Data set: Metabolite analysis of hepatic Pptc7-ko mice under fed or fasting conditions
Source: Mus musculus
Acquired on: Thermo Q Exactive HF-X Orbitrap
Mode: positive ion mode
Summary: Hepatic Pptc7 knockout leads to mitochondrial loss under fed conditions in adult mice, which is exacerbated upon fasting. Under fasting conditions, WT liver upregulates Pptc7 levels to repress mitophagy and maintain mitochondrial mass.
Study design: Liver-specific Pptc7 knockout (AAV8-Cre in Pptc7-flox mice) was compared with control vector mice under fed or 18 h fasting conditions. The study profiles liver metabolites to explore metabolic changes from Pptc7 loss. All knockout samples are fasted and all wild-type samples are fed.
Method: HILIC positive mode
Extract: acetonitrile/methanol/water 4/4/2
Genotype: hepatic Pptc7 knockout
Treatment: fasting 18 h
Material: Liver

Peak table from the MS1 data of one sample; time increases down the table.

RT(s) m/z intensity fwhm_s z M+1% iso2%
637 337.0992 7.5e6 4 1 12 9
637 255.1007 4.4e6 4 1 6 5
638 110.0273 4.7e7 4 1 2 5
638 160.0966 3.8e7 6 1 7 1
638 166.0861 7.6e6 5 1 10 -
638 290.1342 1.3e8 4 1 12 2
638 560.0784 2.6e7 4 1 17 -
638 176.1027 1.2e7 5 1 7 3
639 608.0881 1.8e7 4 1 19 5
639 204.0864 1.0e7 4 1 9 -
639 138.0548 7.0e6 4 1 6 -
639 186.0758 5.9e6 4 1 8 -
640 217.1292 4.8e6 4 - - -
641 915.1711 4.8e6 3 1 33 15
642 310.0862 1.7e7 6 1 11 2
642 179.0482 7.3e6 6 1 6 -
642 83.0608 5.9e6 2 - - -
643 84.0449 6.7e7 5 1 5 -
643 147.0763 7.0e8 5 1 6 1
643 308.0906 4.2e8 6 1 10 1
643 130.0499 3.3e8 5 1 6 1
643 171.0761 4.8e7 5 1 7 -
643 101.0712 7.8e6 6 1 4 -
643 615.1740 6.8e6 4 1 24 10
643 148.0735 5.7e6 5 1 9 -
644 330.0723 2.1e7 6 1 11 5
644 768.1212 1.5e7 4 1 26 10
645 218.1383 2.8e7 7 1 10 -
646 129.0659 5.2e7 4 1 6 -
646 176.1278 1.9e7 5 1 9 -
646 83.0609 9.8e6 6 - - -
647 132.0767 1.4e8 4 1 4 1
648 318.1906 1.9e8 6 1 16 2
648 316.1750 7.5e7 10 1 16 -
648 314.1593 1.5e7 6 1 15 -
648 362.2168 7.1e6 6 1 18 3
649 146.0923 1.5e8 4 1 5 -
651 104.0709 3.3e7 4 1 4 -
651 133.0607 8.8e6 6 1 4 -
652 405.0089 3.3e7 4 1 11 3
652 360.2010 2.1e7 9 1 21 -
652 714.1146 1.3e7 4 1 23 7
652 584.0881 1.1e7 4 1 16 5
652 422.0353 6.0e6 4 1 11 3
652 589.0436 4.8e6 4 1 17 5
652 76.0399 1.3e7 4 1 3 -
652 358.1854 4.8e6 5 1 16 -
653 84.0449 4.9e7 6 1 5 -
653 102.0553 1.8e7 5 1 4 -
653 148.0603 4.3e8 5 1 6 1
654 198.1234 1.6e7 5 1 11 -
654 106.0501 8.3e6 5 1 4 -
654 117.0660 4.9e6 8 1 5 -
655 664.1157 9.9e7 4 1 26 6
655 134.0447 1.7e7 5 1 5 -
655 686.0975 4.6e6 3 1 25 5
655 170.0922 2.2e7 12 - - -
655 302.1594 4.4e6 5 1 15 -
656 123.0553 1.7e7 9 1 7 -
656 88.0398 6.7e6 4 1 4 -
657 284.1253 1.0e7 5 1 11 1
659 348.0699 5.2e8 4 1 11 2
659 695.1324 3.2e7 4 1 24 5
659 426.0469 1.7e7 8 1 14 3
659 370.0516 8.7e6 6 1 10 2
659 667.0821 4.5e6 5 1 20 -
659 234.1332 4.5e6 6 - - -
661 248.0948 1.3e7 4 1 11 5
661 175.0711 3.7e7 7 1 7 4
661 136.0616 2.5e7 7 1 5 3
662 333.1399 4.0e7 4 1 13 2
663 176.0664 2.7e7 3 1 5 -
663 247.0934 4.9e6 7 - - -
663 302.1594 4.9e6 6 1 15 -
665 83.0609 7.5e6 69 - - -
666 162.0759 2.7e8 5 1 7 1
666 144.0654 5.0e7 5 1 7 1
666 116.0707 1.3e7 5 1 6 -
666 98.0604 1.3e7 5 1 5 -
666 90.0554 3.6e7 4 1 3 -
666 176.1027 2.3e7 4 1 6 -
666 170.0921 1.3e7 4 1 6 -
666 159.0763 1.1e7 4 1 6 -
666 76.0762 7.0e6 9 1 4 -
667 156.0766 3.9e7 4 1 7 -
667 110.0715 6.8e6 4 1 6 -
668 334.1855 3.7e8 5 1 16 2
668 304.1749 1.1e8 6 1 15 2
668 378.2115 1.3e7 5 1 17 3
669 205.0816 9.8e6 5 1 8 -
669 325.0425 2.1e7 4 1 10 2
670 649.0781 6.7e6 3 1 25 5
670 118.0864 3.1e8 4 1 6 -
670 100.0760 4.5e7 4 1 6 -
670 87.0445 1.2e7 4 1 5 -
670 97.0287 4.4e6 5 1 6 -
672 332.1697 4.3e6 4 1 16 -
672 405.0088 2.8e7 4 1 10 3
672 598.0673 1.4e7 4 1 15 5
675 162.1123 1.5e9 9 1 8 1
